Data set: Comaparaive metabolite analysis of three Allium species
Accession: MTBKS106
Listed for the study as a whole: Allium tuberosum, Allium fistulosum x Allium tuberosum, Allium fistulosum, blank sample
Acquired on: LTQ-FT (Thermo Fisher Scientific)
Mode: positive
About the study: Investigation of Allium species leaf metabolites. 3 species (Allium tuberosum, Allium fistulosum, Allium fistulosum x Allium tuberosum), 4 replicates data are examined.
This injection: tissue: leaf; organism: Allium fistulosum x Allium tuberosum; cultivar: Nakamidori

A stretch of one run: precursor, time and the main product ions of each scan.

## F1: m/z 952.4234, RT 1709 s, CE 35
(934.8840 8)
(920.2711 100)
(919.6027 22)
(902.2540 10)
(831.3996 8)
(829.2475 12)
(805.7711 8)
(797.2651 4)
(770.7539 7)
(767.0988 4)
(759.4633 5)
(758.3583 15)
(757.3935 10)
(752.4738 4)
(740.3500 4)
(704.4202 4)
(656.8688 4)
(609.1556 36)
(608.4492 12)
(605.1186 9)
(593.0840 19)
(592.0076 18)
(459.1746 4)
(440.2166 4)
(395.0679 11)
(386.2364 8)
(383.2020 7)
(378.8584 4)

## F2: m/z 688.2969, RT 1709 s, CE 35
(673.4241 21)
(670.9759 15)
(670.0741 50)
(649.0575 20)
(644.3519 17)
(641.9237 34)
(633.6183 16)
(625.1500 11)
(614.4489 29)
(607.1918 19)
(602.9426 15)
(574.1631 11)
(572.8267 10)
(559.0287 94)
(558.3196 87)
(553.5945 28)
(543.8986 11)
(542.8738 20)
(534.5745 16)
(530.7831 11)
(525.9586 16)
(474.7354 19)
(440.1819 33)
(430.2270 9)
(425.0292 13)
(349.1395 17)
(345.1897 39)
(344.1769 100)

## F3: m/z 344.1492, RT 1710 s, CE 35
(177.0083 100)
(145.0045 7)

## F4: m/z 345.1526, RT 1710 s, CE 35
(178.0639 86)
(177.0646 100)
(146.1172 5)
(145.0127 7)

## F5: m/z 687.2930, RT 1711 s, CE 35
(672.5331 29)
(670.3317 28)
(669.0544 100)
(664.5397 23)
(656.9893 27)
(641.0173 19)
(632.2409 21)
(623.8763 20)
(607.8327 22)
(595.2491 14)
(573.1045 14)
(558.0917 30)
(543.2347 26)
(529.2701 15)
(522.6920 33)
(494.1460 19)
(447.0964 19)
(444.3962 32)
(443.1926 23)
(432.0413 42)
(429.3978 20)
(425.0457 18)
(407.1339 19)
(397.3246 22)
(348.0907 13)
(344.1377 70)
(299.2065 16)
(295.1812 25)

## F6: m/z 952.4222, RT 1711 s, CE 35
(934.3214 11)
(925.3260 34)
(921.1531 9)
(920.2471 100)
(902.7736 6)
(894.5148 5)
(859.8035 8)
(845.0413 6)
(830.5050 9)
(829.2855 15)
(819.4146 5)
(811.4119 13)
(783.7094 8)
(767.4536 9)
(758.8259 8)
(757.0963 7)
(722.8128 6)
(711.6059 6)
(667.1496 11)
(664.2345 6)
(609.2969 27)
(592.2571 18)
(574.1049 8)
(443.2389 5)
(440.1763 9)
(427.4045 6)
(416.2728 11)
(294.0202 5)

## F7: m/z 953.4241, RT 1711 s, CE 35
(940.2640 77)
(937.7354 15)
(935.3013 20)
(934.6605 100)
(921.2731 84)
(920.0344 28)
(906.3561 44)
(904.8728 37)
(895.6630 29)
(889.1207 59)
(866.1496 30)
(852.7328 44)
(848.8438 50)
(823.6656 23)
(817.8205 15)
(816.4560 21)
(810.9491 59)
(759.2283 19)
(679.6436 31)
(646.7708 19)
(645.7509 23)
(627.0203 19)
(603.4604 20)
(509.1736 19)
(507.3569 32)
(448.2018 14)
(405.0449 27)
(389.1951 45)

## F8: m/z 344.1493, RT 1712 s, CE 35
(177.0608 100)
(145.1106 7)

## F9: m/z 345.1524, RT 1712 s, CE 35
(178.0627 78)
(177.0466 100)
(146.0949 5)
(145.0287 8)

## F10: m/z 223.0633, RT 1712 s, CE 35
(209.1059 7)
(207.0732 100)

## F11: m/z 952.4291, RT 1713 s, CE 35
(944.0203 20)
(934.4146 16)
(933.4585 10)
(925.3498 32)
(920.2726 100)
(898.2661 26)
(895.6245 11)
(892.9426 6)
(888.2384 16)
(885.4407 10)
(871.9711 15)
(865.0403 31)
(829.5561 7)
(807.7637 14)
(800.8034 8)
(797.3163 12)
(795.7188 36)
(790.6999 16)
(777.4893 12)
(758.1432 26)
(757.2222 10)
(728.0309 12)
(665.9169 7)
(644.2305 14)
(608.4150 9)
(596.1426 6)
(547.8015 6)
(393.4009 24)

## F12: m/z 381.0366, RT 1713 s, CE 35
(362.7295 1)
(340.1073 2)
(312.9847 100)
(311.9808 39)

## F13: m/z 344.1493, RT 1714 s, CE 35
(177.0456 100)
(145.0976 6)

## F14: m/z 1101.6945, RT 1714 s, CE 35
(1084.6758 41)
(1083.7872 16)
(1073.9591 5)
(1044.4966 19)
(1043.5348 9)
(989.5751 7)
(971.4840 8)
(893.3418 13)
(892.3292 16)
(891.4111 6)
(874.5839 4)
(860.3569 4)
(835.3207 7)
(746.2974 4)
(745.3057 5)
(713.2791 5)
(666.3337 99)
(665.2462 100)
(648.3740 33)
(647.2259 27)
(608.4297 5)
(607.3115 11)
(599.3414 4)
(519.3892 6)
(487.4674 5)
(486.3685 17)
(485.3372 24)
(339.1647 10)

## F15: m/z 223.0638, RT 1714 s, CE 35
(208.9577 7)
(207.0172 100)

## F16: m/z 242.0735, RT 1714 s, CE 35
(233.8714 50)
(226.1391 27)
(224.1485 96)
(222.8564 37)
(214.0459 16)
(212.1250 24)
(207.0048 4)
(206.0717 39)
(205.0406 3)
(203.9114 26)
(200.9944 100)
(198.1799 29)
(197.0820 11)
(196.1660 21)
(185.1709 11)
(182.9465 15)
(182.0701 5)
(180.0433 7)
(179.2306 7)
(176.2126 20)
(167.9537 14)
(163.9870 6)
(151.8754 4)
(135.1311 14)
(133.0456 5)
(122.9929 13)
(115.9185 12)
(71.0765 4)

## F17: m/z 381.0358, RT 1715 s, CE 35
(339.8947 4)
(312.9813 100)
(311.9778 38)

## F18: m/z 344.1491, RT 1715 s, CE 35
(276.0028 1)
(177.0266 100)
(145.0244 6)

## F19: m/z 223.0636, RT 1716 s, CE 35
(209.0442 7)
(207.0242 100)

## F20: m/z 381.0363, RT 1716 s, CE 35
(340.1276 3)
(312.9864 100)
(312.0022 34)

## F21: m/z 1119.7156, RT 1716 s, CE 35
(1102.4110 7)
(1083.6776 35)
(1055.2019 19)
(952.0027 11)
(938.0536 100)
(925.0570 15)
(911.0972 30)
(905.7089 11)
(787.1663 18)
(758.2837 36)
(684.1320 8)
(678.4426 27)
(646.8945 14)
(618.9698 33)
(606.3303 13)
(593.1645 16)
(582.3896 13)
(491.2315 15)
(485.0012 10)
(468.3125 24)
(443.1032 22)
(368.2595 17)

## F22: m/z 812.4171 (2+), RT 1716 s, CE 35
(1223.5913 6)
(1222.6006 4)
(1167.5549 3)
(1166.5676 13)
(1165.5524 10)
(1164.5621 4)
(1067.4868 5)
(1066.4734 5)
(1065.4951 3)
(996.4509 2)
(995.4744 3)
(803.0792 5)
(802.4305 3)
(794.6599 7)
(793.9730 6)
(789.0444 22)
(737.5579 100)
(736.7803 31)
(729.0978 4)
(728.2086 4)
(723.5948 10)
(722.7842 3)
(681.4847 14)
(680.6330 52)
(667.5755 4)
(666.9271 8)
(666.2353 6)
(308.2171 2)

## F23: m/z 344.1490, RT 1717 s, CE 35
(276.0843 1)
(177.0383 100)
(145.1114 8)

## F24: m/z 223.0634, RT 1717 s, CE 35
(209.0953 7)
(207.0924 100)

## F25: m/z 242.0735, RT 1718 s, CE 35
(234.0920 30)
(228.8659 9)
(224.2471 100)
(221.1319 55)
(213.1225 22)
(211.9841 21)
(210.8850 5)
(210.1697 4)
(206.1030 24)
(204.0587 38)
(200.9805 35)
(200.1973 15)
(197.0281 8)
(196.2468 9)
(189.0287 8)
(182.9063 12)
(182.1815 19)
(178.8253 9)
(163.1987 14)
(148.0774 18)
(141.1125 9)
(137.1336 12)
(136.1407 6)
(130.1699 8)
(125.9776 9)
(125.0834 11)
(104.9288 3)
(97.1357 3)

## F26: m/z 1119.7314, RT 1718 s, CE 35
(1091.7721 15)
(1082.9310 26)
(1050.7283 43)
(1042.5298 13)
(1038.0627 17)
(957.3827 22)
(946.1415 38)
(941.5114 15)
(938.2118 100)
(891.3638 32)
(856.7460 8)
(757.7345 36)
(722.2296 9)
(680.3990 5)
(462.3702 14)
(451.4551 14)
(394.3828 13)

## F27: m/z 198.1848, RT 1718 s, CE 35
(184.0731 2)
(183.0859 2)
(180.9173 2)
(180.1531 28)
(177.1660 13)
(170.1074 64)
(157.1035 10)
(156.1474 11)
(154.1546 17)
(140.1595 3)
(139.1599 8)
(138.0847 13)
(135.1684 20)
(128.1407 27)
(123.1592 6)
(121.1470 54)
(119.1534 2)
(114.1205 38)
(109.0628 12)
(108.0556 3)
(107.1330 68)
(105.1128 3)
(96.9892 99)
(95.0859 45)
(93.0955 37)
(86.1004 21)
(83.0990 100)
(79.1081 21)

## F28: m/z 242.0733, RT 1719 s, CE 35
(233.8230 19)
(229.9935 5)
(225.1329 8)
(224.1891 100)
(221.9512 13)
(221.1339 17)
(212.0442 5)
(210.9618 8)
(210.1593 2)
(203.8669 13)
(200.8636 26)
(199.8710 14)
(198.1857 8)
(197.0758 7)
(196.0921 28)
(185.1738 8)
(182.2015 9)
(178.0577 3)
(177.1471 2)
(172.2087 4)
(170.0448 15)
(169.1704 5)
(167.9945 4)
(128.9855 7)
(127.9990 3)
(119.9815 4)
(102.0705 3)
(79.1062 8)

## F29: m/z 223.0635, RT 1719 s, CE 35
(209.0459 7)
(207.0361 100)

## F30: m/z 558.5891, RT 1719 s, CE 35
(546.9817 26)
(546.1773 2)
(543.8755 4)
(542.7885 2)
(541.2292 3)
(537.9586 3)
(537.1422 2)
(526.5696 1)
(509.8901 1)
(509.2646 8)
(503.5286 16)
(502.8277 1)
(496.9130 1)
(489.0693 2)
(473.0051 2)
(471.8096 100)
(471.2029 17)
(465.7441 13)
(465.0660 1)
(462.7874 36)
(462.1846 41)
(457.1020 2)
(456.4020 10)
(424.9047 1)
(415.8081 1)
(401.3508 1)

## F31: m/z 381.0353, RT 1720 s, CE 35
(340.0476 3)
(312.9866 100)
(311.9837 37)

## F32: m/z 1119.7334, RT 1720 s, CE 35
(1101.2976 45)
(1091.7209 23)
(1087.2651 20)
(1074.1674 27)
(1052.9830 100)
(999.9894 68)
(937.8954 28)
(859.7281 33)
(775.1434 14)
(690.9430 52)
(621.2881 8)
(610.0024 12)

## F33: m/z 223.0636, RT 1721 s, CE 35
(209.0228 8)
(207.0151 100)

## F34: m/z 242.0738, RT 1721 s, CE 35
(234.8110 6)
(234.0217 16)
(229.9703 10)
(226.9330 10)
(225.1904 13)
(224.1631 100)
(218.1724 6)
(212.1132 6)
(207.8966 6)
(206.0679 36)
(204.0390 31)
(202.0712 10)
(200.7673 98)
(198.0715 19)
(197.0515 18)
(196.2449 25)
(186.1356 20)
(185.1449 4)
(182.1625 14)
(180.9741 6)
(167.9713 4)
(155.9835 6)
(144.9388 5)
(137.1717 17)
(133.1229 6)
(123.0556 8)
(119.0981 6)
(115.0867 7)

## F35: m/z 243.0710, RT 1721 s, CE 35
(239.8079 8)
(234.8890 27)
(225.1549 100)
(221.1128 7)
(220.0602 16)
(217.0215 10)
(213.7990 8)
(212.9792 14)
(211.1721 4)
(204.0501 3)
(202.9423 2)
(202.0074 55)
(199.0315 2)
(197.9827 2)
(185.9222 7)
(185.0520 7)
(183.1821 3)
(178.9890 3)
(172.9392 11)
(171.1551 4)
(167.0240 6)
(165.0690 2)
(156.0922 2)
(147.1853 3)
(143.0954 2)
(140.9840 7)
(116.0889 7)
(84.9795 5)

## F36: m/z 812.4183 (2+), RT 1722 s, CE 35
(1223.5828 7)
(1222.6030 4)
(1221.5466 3)
(1167.5989 4)
(1166.5125 14)
(1165.5310 12)
(1164.4855 6)
(1067.5074 6)
(1066.5356 6)
(1065.6382 4)
(996.5203 2)
(995.5124 3)
(802.6710 13)
(794.5334 8)
(793.8430 6)
(790.0523 3)
(788.9915 27)
(738.0090 38)
(737.3408 100)
(736.6859 33)
(728.6523 6)
(723.5998 15)
(722.6929 5)
(681.4529 13)
(680.8325 39)
(680.1742 26)
(667.0622 10)
(666.4581 8)

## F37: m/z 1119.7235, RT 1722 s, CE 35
(1101.1992 11)
(1075.7197 37)
(1062.5892 97)
(1058.9082 34)
(1036.7900 100)
(989.2600 16)
(960.0052 29)
(957.0426 30)
(938.2695 20)
(905.2462 31)
(838.5330 27)
(828.5153 31)
(805.4733 23)
(760.2906 18)
(739.4884 49)
(696.9520 23)
(677.5483 13)
(410.8958 13)
(360.3772 15)
(352.9284 29)

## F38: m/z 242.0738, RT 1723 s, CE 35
(232.7330 13)
(227.2516 14)
(223.9938 100)
(219.0163 24)
(215.8046 12)
(214.1022 36)
(210.1950 34)
(208.0613 6)
(206.1941 85)
(204.0118 95)
(200.9063 99)
(200.1971 27)
(198.1061 31)
(197.0107 21)
(186.0784 5)
(185.0666 25)
(171.9896 11)
(171.1758 6)
(170.0848 7)
(167.0884 9)
(166.0208 8)
(157.0684 22)
(155.9572 8)
(145.1593 16)
(128.0655 4)
(120.0401 8)
(109.1389 10)
(71.0427 9)

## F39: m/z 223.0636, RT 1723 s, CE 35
(209.0351 7)
(207.0552 100)

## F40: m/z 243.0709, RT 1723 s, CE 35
(227.7605 8)
(225.1461 100)
(222.9319 2)
(219.8908 4)
(215.2234 13)
(207.0559 9)
(200.0352 2)
(198.9147 12)
(196.8455 4)
(185.0690 3)
(182.8437 4)
(172.9120 2)
(171.9768 5)
(157.0058 3)
(155.1471 6)
(144.8918 11)
(141.1388 3)
(128.1673 3)
(116.0351 1)
(115.0506 3)
(96.9573 6)
(77.0813 1)
(76.1095 3)
(73.1012 1)

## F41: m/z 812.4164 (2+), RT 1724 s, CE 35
(1224.5316 3)
(1223.5508 8)
(1222.6066 5)
(1167.6188 6)
(1166.5835 16)
(1165.5381 10)
(1164.5419 6)
(1068.5518 3)
(1067.5286 7)
(1066.4901 5)
(1065.5759 3)
(995.5099 3)
(803.1024 5)
(802.3492 4)
(794.8043 4)
(794.0309 7)
(789.0278 27)
(738.4965 7)
(737.5599 100)
(736.8219 46)
(729.0934 5)
(728.1891 3)
(723.6133 14)
(722.8757 6)
(681.0473 49)
(680.1734 23)
(667.0578 12)
(666.3120 3)

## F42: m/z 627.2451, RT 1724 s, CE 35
(614.4443 3)
(611.8376 8)
(610.3817 11)
(609.2739 49)
(608.2285 100)
(581.0496 5)
(578.2607 8)
(558.8708 8)
(545.6340 4)
(498.9319 6)
(489.3184 6)
(488.5963 6)
(478.2963 9)
(460.2062 9)
(459.2071 19)
(451.3153 4)
(450.5104 5)
(431.2098 4)
(416.3356 10)
(415.3409 18)
(414.3212 37)
(413.3211 20)
(396.4077 8)
(395.2796 8)
(383.2018 4)
(382.2634 12)
(381.3568 4)
(331.3322 4)

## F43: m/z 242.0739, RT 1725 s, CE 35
(233.2571 7)
(226.1120 31)
(225.1724 100)
(223.9899 80)
(221.7702 9)
(220.8128 20)
(215.1674 5)
(214.1104 37)
(210.1762 5)
(207.1258 6)
(205.8251 21)
(204.0269 30)
(202.1949 6)
(200.9207 26)
(196.0519 7)
(194.9798 14)
(194.1681 6)
(175.9772 8)
(172.0895 8)
(170.1867 10)
(168.1271 10)
(161.8126 5)
(140.9568 6)
(129.9925 11)
(127.0678 5)
(121.1225 10)
(95.1179 11)
(81.0040 14)

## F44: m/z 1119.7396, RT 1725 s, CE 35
(1107.7983 26)
(1087.8354 45)
(1083.0399 23)
(1057.7405 26)
(1049.0560 12)
(1017.2498 21)
(1008.4897 20)
(999.9668 17)
(989.2449 21)
(957.4210 14)
(938.1505 100)
(915.1301 51)
(857.5669 11)
(799.3466 14)
(761.1818 10)
(692.0978 15)
(668.9783 6)
(421.3410 13)
(324.1714 27)

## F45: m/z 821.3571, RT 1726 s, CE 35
(789.1923 14)
(788.4125 3)
(738.8598 1)
(659.1370 100)
(641.3279 1)
(627.1494 3)
(506.2366 31)
(494.1753 6)
(474.2283 2)

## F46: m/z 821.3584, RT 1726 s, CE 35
(802.5651 1)
(789.0860 15)
(738.6254 1)
(659.0803 100)
(641.2776 2)
(627.1716 4)
(506.1182 29)
(494.1836 6)
(474.3442 2)
(446.2535 2)
(383.0772 1)

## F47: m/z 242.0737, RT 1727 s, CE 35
(234.0773 3)
(230.1903 2)
(225.0819 100)
(224.1545 38)
(223.2569 5)
(219.0408 4)
(218.1567 3)
(214.1124 10)
(206.1083 3)
(204.1220 16)
(201.1060 26)
(198.0709 3)
(197.1737 5)
(196.1200 12)
(195.0668 3)
(185.2154 2)
(183.1185 3)
(181.0689 3)
(170.0799 10)
(169.1353 3)
(168.1086 5)
(167.0511 12)
(165.9727 2)
(165.0149 7)
(163.0087 4)
(123.0903 5)
(102.1038 4)
(88.0588 11)

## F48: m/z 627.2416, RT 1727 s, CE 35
(615.2569 5)
(610.4074 4)
(609.3268 52)
(608.3104 100)
(607.1838 4)
(595.2290 16)
(594.1140 12)
(591.2140 4)
(586.1540 5)
(583.3593 3)
(581.3414 5)
(568.2429 3)
(556.2315 4)
(545.5651 7)
(544.5330 4)
(536.2883 6)
(533.5641 4)
(523.1832 4)
(499.1100 5)
(489.0773 4)
(460.2213 9)
(459.1850 20)
(415.1995 15)
(414.2551 31)
(413.2518 23)
(396.2728 6)
(381.3050 8)
(190.1983 4)

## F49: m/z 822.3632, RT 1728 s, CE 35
(812.7861 2)
(808.9980 1)
(803.9757 3)
(790.2316 18)
(789.4001 6)
(788.7910 1)
(660.0884 100)
(659.1110 58)
(642.1165 2)
(628.1594 4)
(627.3746 2)
(537.8749 1)
(507.2376 21)
(506.1642 16)
(495.1732 4)
(494.1671 6)
(475.3202 4)
(474.1871 2)

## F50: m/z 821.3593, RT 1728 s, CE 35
(803.2582 1)
(793.0072 2)
(789.1409 17)
(775.2358 1)
(659.1082 100)
(641.2371 2)
(627.1158 5)
(538.2471 1)
(506.2614 29)
(494.1296 9)
(474.1734 4)
(446.2295 2)

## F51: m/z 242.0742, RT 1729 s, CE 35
(233.0403 5)
(231.0740 3)
(226.0059 2)
(225.2052 100)
(224.2733 24)
(215.0293 2)
(214.1769 6)
(212.1986 4)
(207.0449 3)
(206.0054 6)
(205.1287 3)
(203.8982 4)
(201.0207 12)
(199.9529 1)
(196.8659 1)
(184.0487 2)
(183.0780 2)
(182.0931 3)
(174.1523 2)
(167.9456 5)
(137.0726 1)
(124.0895 1)
(114.1509 3)
(109.0191 1)
(102.1058 1)
(93.0823 2)
